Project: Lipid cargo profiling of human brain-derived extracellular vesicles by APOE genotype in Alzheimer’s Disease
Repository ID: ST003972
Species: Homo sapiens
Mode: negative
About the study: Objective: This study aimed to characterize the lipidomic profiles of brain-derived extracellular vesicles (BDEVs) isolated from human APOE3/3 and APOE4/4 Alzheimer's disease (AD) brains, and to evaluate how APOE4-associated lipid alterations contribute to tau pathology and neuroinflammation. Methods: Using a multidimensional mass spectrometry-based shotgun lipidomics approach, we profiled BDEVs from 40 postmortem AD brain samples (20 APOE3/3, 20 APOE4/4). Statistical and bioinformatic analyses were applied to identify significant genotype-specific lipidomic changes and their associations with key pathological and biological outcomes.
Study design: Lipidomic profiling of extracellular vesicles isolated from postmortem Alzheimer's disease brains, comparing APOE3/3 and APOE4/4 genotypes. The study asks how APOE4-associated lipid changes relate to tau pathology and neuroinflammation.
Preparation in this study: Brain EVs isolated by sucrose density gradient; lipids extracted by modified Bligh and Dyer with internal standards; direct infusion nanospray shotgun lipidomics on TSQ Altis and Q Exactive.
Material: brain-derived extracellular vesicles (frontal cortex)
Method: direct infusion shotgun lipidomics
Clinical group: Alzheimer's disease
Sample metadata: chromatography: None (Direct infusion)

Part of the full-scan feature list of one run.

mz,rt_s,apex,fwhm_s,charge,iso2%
793.600,169,4.2e5,4,-,-
874.655,169,4.1e5,4,-,-
820.564,169,4.0e5,4,-,-
800.545,169,3.9e5,4,-,-
806.548,169,3.7e5,4,-,-
846.641,169,3.7e5,4,-,-
699.497,169,3.7e5,4,1,-
750.545,169,3.7e5,4,-,-
786.567,169,3.7e5,4,1,21
679.508,169,3.6e5,4,1,-
861.551,169,3.6e5,4,-,-
759.538,169,3.5e5,4,-,-
760.514,169,3.4e5,4,-,-
846.660,169,3.4e5,4,-,-
883.536,169,3.4e5,3,1,-
762.566,169,3.3e5,4,1,34
876.671,169,3.2e5,5,1,31
802.525,169,3.0e5,3,-,-
849.549,169,3.0e5,4,-,-
866.593,169,3.0e5,4,1,-
586.315,169,2.9e5,4,-,-
762.522,169,2.9e5,4,1,36
824.576,169,2.9e5,4,-,-
887.612,169,2.8e5,4,-,-
909.551,169,2.8e5,4,1,-
673.264,169,2.7e5,4,1,-
792.532,169,2.7e5,6,1,-
759.519,169,2.7e5,4,-,-
740.501,169,2.6e5,4,1,-
836.581,169,2.6e5,4,-,-
889.673,169,2.6e5,4,1,-
809.552,169,2.6e5,4,-,-
974.833,169,2.5e5,11,-,-
941.806,169,2.4e5,12,-,-
859.664,169,2.4e5,5,-,-
656.576,169,2.4e5,5,-,-
832.551,169,2.3e5,4,-,-
892.931,169,2.3e5,5,-,-
791.557,169,2.3e5,3,-,-
809.518,169,2.2e5,3,-,-
894.626,169,2.4e5,5,-,-
692.943,175,2.9e5,5,-,-
788.545,176,1.2e7,5,-,-
834.530,176,2.7e6,4,-,-
886.554,176,2.1e6,5,-,-
786.530,176,2.1e6,5,1,-
790.553,176,1.4e6,5,1,9
701.513,176,1.3e6,5,1,-
836.540,176,1.3e6,5,1,-
816.577,176,1.1e6,4,1,12
784.551,176,8.9e5,5,-,-
893.623,176,8.4e5,5,-,-
838.561,176,7.8e5,5,-,-
814.562,176,7.8e5,4,-,-
747.519,176,7.7e5,5,1,14
773.535,176,6.6e5,5,1,20
758.535,176,6.5e5,5,-,-
812.546,176,5.0e5,5,1,-
808.550,176,4.6e5,4,-,-
848.545,176,4.6e5,5,-,-
810.529,176,4.4e5,5,1,-
886.609,176,4.4e5,5,-,-
673.482,176,4.3e5,4,1,-
802.561,176,4.2e5,5,-,-
775.550,176,4.1e5,5,-,-
760.514,176,4.0e5,4,1,-
824.546,176,3.6e5,5,1,-
699.498,176,3.4e5,4,1,-
800.545,176,3.4e5,5,1,-
864.570,176,3.3e5,4,-,-
786.567,176,3.1e5,4,-,-
559.954,176,2.9e5,4,-,-
672.272,176,2.9e5,5,-,-
866.593,176,2.8e5,4,-,-
609.950,176,2.7e5,5,-,-
877.628,176,2.4e5,5,-,-
747.499,176,2.4e5,4,-,-
592.949,176,2.3e5,4,-,-
914.640,176,2.3e5,4,1,-
862.610,176,2.3e5,5,1,-
771.519,176,2.2e5,5,1,-
802.525,176,2.2e5,5,1,-
847.553,176,2.2e5,4,-,-
788.545,187,1.4e7,3,1,11
888.625,187,7.6e6,3,1,-
906.635,187,4.9e6,3,1,14
794.548,187,4.9e6,3,1,29
885.551,187,4.7e6,3,1,-
904.620,187,3.7e6,3,1,-
834.530,187,2.8e6,3,-,-
835.534,187,2.8e6,3,-,-
902.640,187,2.4e6,3,1,25
786.530,187,2.4e6,2,1,-
768.532,187,2.1e6,3,1,36
892.620,187,2.0e6,3,1,14
765.569,187,2.0e6,3,1,-
916.656,187,1.9e6,3,1,14
601.516,187,1.8e6,3,-,-
862.655,187,1.7e6,3,1,25
844.645,187,1.6e6,3,1,17
